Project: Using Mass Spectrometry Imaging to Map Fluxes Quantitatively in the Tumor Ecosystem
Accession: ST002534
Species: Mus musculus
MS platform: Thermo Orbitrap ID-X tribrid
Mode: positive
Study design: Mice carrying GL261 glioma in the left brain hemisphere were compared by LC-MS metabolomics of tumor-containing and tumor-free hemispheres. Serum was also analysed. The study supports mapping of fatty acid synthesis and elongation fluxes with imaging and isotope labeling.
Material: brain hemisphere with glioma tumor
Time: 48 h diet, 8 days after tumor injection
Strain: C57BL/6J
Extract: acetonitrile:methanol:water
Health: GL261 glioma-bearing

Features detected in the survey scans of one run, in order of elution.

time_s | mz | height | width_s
555 | 123.100 | 6.8e3 | 59
555 | 516.967 | 6.5e3 | 11
555 | 305.303 | 3.3e3 | 58
555 | 167.154 | 2.9e3 | 15
555 | 125.107 | 2.8e3 | 48
555 | 138.066 | 2.8e3 | 19
556 | 126.103 | 1.3e4 | 11
556 | 133.125 | 5.1e3 | 15
556 | 139.050 | 4.2e3 | 48
556 | 80.045 | 3.5e3 | 84
556 | 124.076 | 2.6e3 | 15
558 | 184.073 | 1.3e4 | 8
558 | 390.891 | 4.1e3 | 97
558 | 182.077 | 2.4e3 | 13
558 | 164.067 | 2.3e3 | 10
558 | 277.986 | 2.1e3 | 13
560 | 394.891 | 4.8e4 | 275
560 | 193.998 | 4.7e4 | 13
560 | 130.159 | 1.3e4 | 23
560 | 123.964 | 9.4e3 | 15
560 | 314.915 | 6.7e3 | 216
560 | 265.112 | 5.4e3 | 15
560 | 122.071 | 3.3e3 | 27
560 | 376.902 | 3.1e3 | 13
560 | 656.775 | 2.4e3 | 13
560 | 126.066 | 2.1e3 | 13
562 | 79.042 | 6.6e4 | 23
562 | 90.091 | 1.4e4 | 33
562 | 131.118 | 1.1e4 | 50
562 | 393.907 | 1.1e4 | 242
562 | 612.812 | 7.6e3 | 166
562 | 89.060 | 5.4e3 | 15
562 | 164.128 | 5.2e3 | 23
562 | 308.091 | 3.9e3 | 48
562 | 159.061 | 3.5e3 | 15
562 | 552.832 | 2.2e3 | 10
564 | 104.071 | 1.8e4 | 44
564 | 177.975 | 1.3e4 | 27
564 | 125.071 | 4.0e3 | 43
564 | 234.077 | 3.4e3 | 17
564 | 159.113 | 3.0e3 | 31
564 | 203.183 | 2.4e3 | 12
566 | 129.102 | 3.1e3 | 70
566 | 120.065 | 2.9e3 | 25
568 | 100.076 | 6.2e3 | 14
568 | 157.028 | 4.9e3 | 19
568 | 116.002 | 3.8e3 | 31
568 | 98.060 | 3.2e3 | 46
570 | 194.085 | 2.0e4 | 35
570 | 105.045 | 1.7e4 | 115
570 | 145.134 | 1.0e4 | 27
570 | 175.144 | 9.1e3 | 17
570 | 116.071 | 7.0e3 | 54
570 | 238.935 | 3.2e3 | 99
572 | 87.044 | 8.4e3 | 17
572 | 95.060 | 6.2e3 | 17
572 | 123.080 | 4.7e3 | 17
572 | 88.076 | 4.4e3 | 10
572 | 214.647 | 4.2e3 | 14
572 | 214.099 | 2.7e3 | 25
574 | 98.984 | 3.8e4 | 58
574 | 158.959 | 2.1e4 | 8
574 | 185.128 | 7.5e3 | 8
574 | 72.081 | 4.6e3 | 12
574 | 394.883 | 3.3e3 | 117
574 | 134.012 | 2.6e3 | 17
574 | 614.807 | 2.3e3 | 19
574 | 155.070 | 2.2e3 | 45
574 | 176.981 | 1.9e3 | 15
576 | 212.092 | 4.8e4 | 15
576 | 179.126 | 1.7e3 | 15
578 | 369.250 | 2.2e4 | 12
578 | 104.037 | 1.5e4 | 80
578 | 121.086 | 1.1e4 | 23
578 | 93.040 | 9.8e3 | 17
578 | 87.044 | 7.5e3 | 19
578 | 100.024 | 4.1e3 | 23
578 | 164.067 | 3.9e3 | 23
578 | 393.919 | 2.9e3 | 25
578 | 436.847 | 2.1e3 | 19
578 | 193.133 | 2.0e3 | 27
580 | 203.147 | 1.9e4 | 10
580 | 357.250 | 1.7e4 | 17
580 | 80.049 | 1.6e4 | 35
580 | 179.128 | 7.2e3 | 15
580 | 100.076 | 7.0e3 | 17
580 | 152.071 | 6.5e3 | 19
580 | 360.260 | 5.9e3 | 15
580 | 116.037 | 2.0e3 | 14
580 | 374.897 | 1.9e3 | 17
582 | 212.092 | 4.7e4 | 17
582 | 144.980 | 2.4e4 | 12
582 | 79.041 | 1.9e4 | 25
582 | 81.044 | 1.4e4 | 17
582 | 236.934 | 8.0e3 | 41
582 | 99.055 | 4.1e3 | 19
582 | 376.921 | 2.1e3 | 31
583 | 190.107 | 9.9e3 | 138
583 | 112.050 | 8.9e3 | 10
583 | 86.060 | 4.5e3 | 14
583 | 148.060 | 4.1e3 | 43
583 | 133.063 | 3.2e3 | 49
585 | 92.036 | 4.9e4 | 8
585 | 115.087 | 8.0e3 | 29
585 | 132.102 | 5.3e3 | 17
585 | 152.071 | 5.1e3 | 23
585 | 100.112 | 5.0e3 | 18
585 | 199.987 | 3.8e3 | 64
585 | 126.055 | 3.7e3 | 56
585 | 149.023 | 3.0e3 | 48
585 | 193.143 | 2.0e3 | 23
585 | 106.086 | 1.9e3 | 23
587 | 79.042 | 6.4e4 | 25
587 | 306.082 | 2.1e4 | 10
587 | 178.975 | 1.4e4 | 19
587 | 89.060 | 8.3e3 | 45
587 | 88.076 | 5.5e3 | 19
587 | 72.081 | 4.1e3 | 15
587 | 288.071 | 3.9e3 | 8
587 | 204.089 | 2.5e3 | 49
589 | 81.045 | 6.0e4 | 8
589 | 190.163 | 1.1e4 | 8
589 | 329.101 | 9.4e3 | 8
589 | 123.964 | 9.4e3 | 27
589 | 141.051 | 8.3e3 | 66
589 | 93.045 | 6.4e3 | 31
589 | 191.091 | 5.6e3 | 82
589 | 130.050 | 4.7e3 | 46
589 | 116.002 | 4.6e3 | 14
589 | 90.055 | 4.1e3 | 93
589 | 127.087 | 3.6e3 | 64
589 | 398.875 | 2.7e3 | 14
589 | 588.838 | 2.3e3 | 12
589 | 408.892 | 2.1e3 | 21
591 | 322.077 | 1.6e4 | 12
591 | 331.107 | 8.0e3 | 10
591 | 328.097 | 5.4e3 | 10
591 | 332.111 | 5.2e3 | 8
591 | 344.059 | 4.4e3 | 8
591 | 304.066 | 3.3e3 | 8
591 | 120.066 | 3.3e3 | 16
593 | 189.157 | 2.0e4 | 14
593 | 110.071 | 1.6e4 | 29
593 | 130.159 | 1.5e4 | 18
593 | 115.087 | 8.8e3 | 22
593 | 330.104 | 8.0e3 | 10
593 | 188.070 | 6.2e3 | 56
593 | 72.081 | 5.5e3 | 10
593 | 84.081 | 3.5e3 | 41
593 | 88.233 | 2.0e3 | 98
595 | 74.096 | 5.6e4 | 35
595 | 112.051 | 8.8e3 | 22
595 | 95.060 | 5.7e3 | 25
595 | 162.009 | 3.4e3 | 45
595 | 103.131 | 3.3e3 | 53
595 | 200.957 | 2.1e3 | 25
597 | 121.086 | 9.8e3 | 31
597 | 130.086 | 8.5e3 | 18
597 | 131.118 | 7.0e3 | 16
597 | 123.081 | 6.4e3 | 25
597 | 132.102 | 5.8e3 | 10
597 | 103.956 | 4.9e3 | 63
597 | 151.096 | 4.5e3 | 58
597 | 113.071 | 3.4e3 | 72
597 | 241.965 | 2.2e3 | 49
599 | 100.076 | 6.8e3 | 10
599 | 552.832 | 2.5e3 | 18
601 | 352.928 | 4.3e4 | 19
601 | 212.092 | 3.8e4 | 23
601 | 374.910 | 4.8e3 | 12
601 | 220.932 | 3.1e3 | 27
601 | 152.057 | 2.9e3 | 93
601 | 397.993 | 2.4e3 | 20
603 | 79.042 | 6.4e4 | 14
603 | 125.107 | 3.3e3 | 29
603 | 228.196 | 2.3e3 | 31
603 | 154.086 | 2.3e3 | 23
605 | 374.917 | 7.2e4 | 289
605 | 74.096 | 5.7e4 | 20
605 | 80.049 | 1.4e4 | 27
605 | 93.040 | 9.5e3 | 14
605 | 83.060 | 8.3e3 | 14
605 | 139.123 | 7.2e3 | 74
605 | 125.071 | 3.9e3 | 14
605 | 98.060 | 2.9e3 | 20
605 | 200.128 | 2.6e3 | 31
605 | 118.123 | 1.7e3 | 12
607 | 130.159 | 1.1e4 | 12
607 | 95.060 | 5.7e3 | 12
607 | 100.076 | 5.7e3 | 14
607 | 72.081 | 4.7e3 | 12
607 | 100.024 | 3.9e3 | 25
607 | 375.905 | 2.0e3 | 16
607 | 203.082 | 1.9e3 | 22
607 | 244.190 | 1.8e3 | 23
607 | 98.071 | 1.7e3 | 18
609 | 114.091 | 6.6e3 | 12
609 | 124.076 | 2.8e3 | 10
611 | 92.036 | 4.1e4 | 10
611 | 214.927 | 6.1e3 | 123
611 | 116.143 | 4.6e3 | 12
611 | 157.028 | 4.3e3 | 25
611 | 202.924 | 3.8e3 | 45
611 | 290.269 | 2.5e3 | 31
611 | 169.086 | 2.4e3 | 23
613 | 158.154 | 7.3e3 | 16
613 | 237.938 | 4.3e3 | 165
613 | 111.080 | 2.7e3 | 39
613 | 614.807 | 2.6e3 | 63
613 | 90.073 | 2.3e3 | 10
613 | 193.133 | 1.9e3 | 18
613 | 89.070 | 1.7e3 | 10
615 | 253.965 | 1.3e4 | 228
615 | 115.087 | 1.1e4 | 20
615 | 95.060 | 6.7e3 | 10
615 | 123.080 | 5.9e3 | 22
615 | 202.228 | 5.3e3 | 12
615 | 184.073 | 4.9e3 | 24
615 | 139.018 | 3.8e3 | 29
615 | 365.207 | 3.0e3 | 27
615 | 128.082 | 2.7e3 | 22
615 | 456.853 | 2.5e3 | 63
615 | 214.144 | 1.9e3 | 22
617 | 89.060 | 7.0e3 | 8
617 | 137.046 | 3.7e3 | 45
617 | 257.149 | 1.7e3 | 8
619 | 74.096 | 7.6e4 | 22
619 | 79.042 | 5.8e4 | 14
619 | 81.045 | 5.8e4 | 65
619 | 100.112 | 8.9e3 | 14
619 | 83.060 | 7.8e3 | 10
619 | 103.075 | 6.2e3 | 33
619 | 93.045 | 6.1e3 | 25
619 | 123.040 | 5.5e3 | 37
619 | 163.133 | 5.0e3 | 158
619 | 206.154 | 5.0e3 | 169
619 | 86.096 | 4.6e3 | 27
619 | 190.067 | 2.5e3 | 45
619 | 139.095 | 2.5e3 | 33
619 | 108.068 | 2.0e3 | 27
621 | 116.071 | 9.5e3 | 16
621 | 145.986 | 6.1e3 | 47
621 | 102.055 | 5.3e3 | 24
621 | 170.118 | 4.4e3 | 37
621 | 154.061 | 3.4e3 | 107
621 | 629.838 | 3.2e3 | 68
621 | 152.107 | 2.9e3 | 24
621 | 142.086 | 2.5e3 | 31
621 | 164.007 | 2.4e3 | 29
621 | 75.055 | 2.3e3 | 55
621 | 156.102 | 2.0e3 | 24
621 | 217.998 | 1.7e3 | 12
623 | 122.095 | 1.9e4 | 43
623 | 236.934 | 7.5e3 | 20
623 | 246.177 | 7.1e3 | 12
623 | 199.180 | 4.7e3 | 31
623 | 204.089 | 2.5e3 | 31
623 | 137.065 | 1.8e3 | 22
624 | 246.181 | 7.1e4 | 14
624 | 112.051 | 1.0e4 | 22
624 | 121.086 | 9.9e3 | 27
624 | 454.858 | 9.4e3 | 198
624 | 133.097 | 6.3e3 | 12
624 | 86.060 | 4.6e3 | 10
624 | 132.056 | 3.3e3 | 45
624 | 120.065 | 2.9e3 | 27
624 | 180.102 | 1.7e3 | 20
624 | 167.154 | 1.7e3 | 25
626 | 130.159 | 1.7e4 | 24
626 | 161.128 | 7.2e3 | 8
626 | 83.060 | 6.4e3 | 12
626 | 132.077 | 6.0e3 | 18
626 | 202.228 | 5.6e3 | 55
626 | 118.065 | 4.7e3 | 25
626 | 99.055 | 3.8e3 | 14
626 | 113.107 | 3.8e3 | 8
626 | 90.055 | 3.5e3 | 8
626 | 273.917 | 2.9e3 | 23
628 | 79.042 | 6.4e4 | 47
628 | 123.055 | 6.3e4 | 55
628 | 79.041 | 1.4e4 | 45
628 | 123.964 | 1.3e4 | 59
628 | 145.134 | 1.1e4 | 16
628 | 123.054 | 1.0e4 | 51
628 | 131.118 | 8.1e3 | 57
628 | 634.794 | 6.1e3 | 97
628 | 260.114 | 6.1e3 | 18
628 | 132.102 | 5.4e3 | 25
628 | 116.143 | 4.7e3 | 33
628 | 152.092 | 4.0e3 | 37
628 | 105.954 | 3.0e3 | 72
628 | 120.081 | 2.9e3 | 14
628 | 149.023 | 2.6e3 | 37
628 | 124.076 | 1.8e3 | 12
628 | 310.097 | 1.5e3 | 12
630 | 146.980 | 6.8e4 | 20
630 | 171.113 | 3.8e4 | 160
630 | 89.060 | 7.0e3 | 20
630 | 72.081 | 5.4e3 | 25
630 | 123.080 | 5.0e3 | 16
630 | 111.092 | 4.7e3 | 10
630 | 189.135 | 4.7e3 | 16
630 | 111.055 | 4.3e3 | 18
630 | 100.024 | 4.3e3 | 80
630 | 109.076 | 3.5e3 | 20
630 | 590.801 | 3.0e3 | 86
630 | 99.066 | 2.5e3 | 10
630 | 193.143 | 2.3e3 | 31
630 | 440.863 | 2.1e3 | 22
632 | 80.049 | 1.6e4 | 33
632 | 91.054 | 3.5e3 | 102
632 | 126.091 | 3.2e3 | 154
632 | 106.086 | 1.7e3 | 12
634 | 136.062 | 2.6e4 | 115
634 | 161.128 | 1.9e4 | 14
634 | 100.112 | 1.7e4 | 29
634 | 158.154 | 8.1e3 | 25
634 | 100.076 | 7.1e3 | 31
634 | 144.102 | 5.7e3 | 10
634 | 86.060 | 5.6e3 | 12
634 | 152.071 | 4.3e3 | 29
634 | 84.081 | 2.9e3 | 31
634 | 456.909 | 2.8e3 | 64
634 | 255.097 | 2.4e3 | 12
634 | 160.097 | 2.0e3 | 27
636 | 138.074 | 5.6e3 | 6
636 | 656.775 | 3.4e3 | 76
636 | 434.871 | 2.5e3 | 59
636 | 397.993 | 2.4e3 | 113
636 | 277.128 | 1.7e3 | 10
636 | 314.111 | 1.6e3 | 27
638 | 212.092 | 3.7e4 | 14
638 | 254.949 | 1.8e4 | 283
638 | 137.069 | 1.2e4 | 18
638 | 104.037 | 1.1e4 | 66
638 | 145.134 | 9.9e3 | 12
638 | 236.934 | 7.5e3 | 18
638 | 375.905 | 2.3e3 | 64
640 | 236.938 | 6.8e4 | 285
640 | 574.827 | 2.5e4 | 243
640 | 112.051 | 1.1e4 | 14
640 | 93.045 | 5.9e3 | 8
640 | 123.080 | 5.2e3 | 14
640 | 132.102 | 4.6e3 | 12
640 | 111.080 | 1.9e3 | 18
640 | 195.088 | 1.8e3 | 16
640 | 588.827 | 1.8e3 | 33
642 | 137.071 | 6.0e4 | 20
642 | 103.075 | 7.3e3 | 16
642 | 116.071 | 6.0e3 | 10
642 | 72.081 | 4.7e3 | 16
642 | 86.096 | 4.6e3 | 25
642 | 115.123 | 3.2e3 | 49
642 | 770.809 | 2.0e3 | 21
644 | 98.984 | 3.3e4 | 66
644 | 130.159 | 1.3e4 | 25
644 | 95.060 | 5.8e3 | 31
644 | 188.070 | 4.9e3 | 25
644 | 111.055 | 3.4e3 | 18
644 | 80.045 | 2.9e3 | 125
644 | 198.149 | 2.9e3 | 150
644 | 416.865 | 2.3e3 | 21
646 | 130.966 | 4.0e3 | 37
646 | 139.018 | 3.8e3 | 18
646 | 126.055 | 3.1e3 | 21
646 | 120.066 | 3.1e3 | 10
646 | 98.060 | 3.0e3 | 74
646 | 105.070 | 2.6e3 | 59
646 | 158.081 | 1.6e3 | 33
648 | 74.096 | 2.6e4 | 20
648 | 156.077 | 1.1e4 | 14
648 | 191.091 | 4.5e3 | 14
648 | 199.987 | 3.9e3 | 125
648 | 148.060 | 3.0e3 | 51
648 | 239.135 | 2.8e3 | 43
648 | 239.149 | 2.5e3 | 51
648 | 252.144 | 2.2e3 | 23
650 | 83.060 | 7.4e3 | 12
650 | 116.071 | 5.0e3 | 10
650 | 170.117 | 4.8e3 | 14
650 | 173.081 | 3.8e3 | 131
650 | 74.060 | 3.6e3 | 37
650 | 90.055 | 2.7e3 | 16
650 | 729.810 | 1.6e3 | 12
652 | 114.091 | 7.9e3 | 12
652 | 95.060 | 6.6e3 | 37
652 | 145.986 | 5.4e3 | 43
652 | 86.060 | 5.0e3 | 16
652 | 241.965 | 2.8e3 | 20
652 | 115.070 | 2.4e3 | 33
652 | 189.123 | 1.9e3 | 23
652 | 277.926 | 1.7e3 | 19
654 | 141.051 | 8.1e3 | 21
654 | 132.102 | 6.4e3 | 55
654 | 113.107 | 5.1e3 | 27
654 | 89.060 | 5.0e3 | 12
654 | 72.081 | 4.1e3 | 14
654 | 336.897 | 2.7e3 | 18
654 | 551.885 | 2.3e3 | 12
654 | 172.097 | 2.0e3 | 14
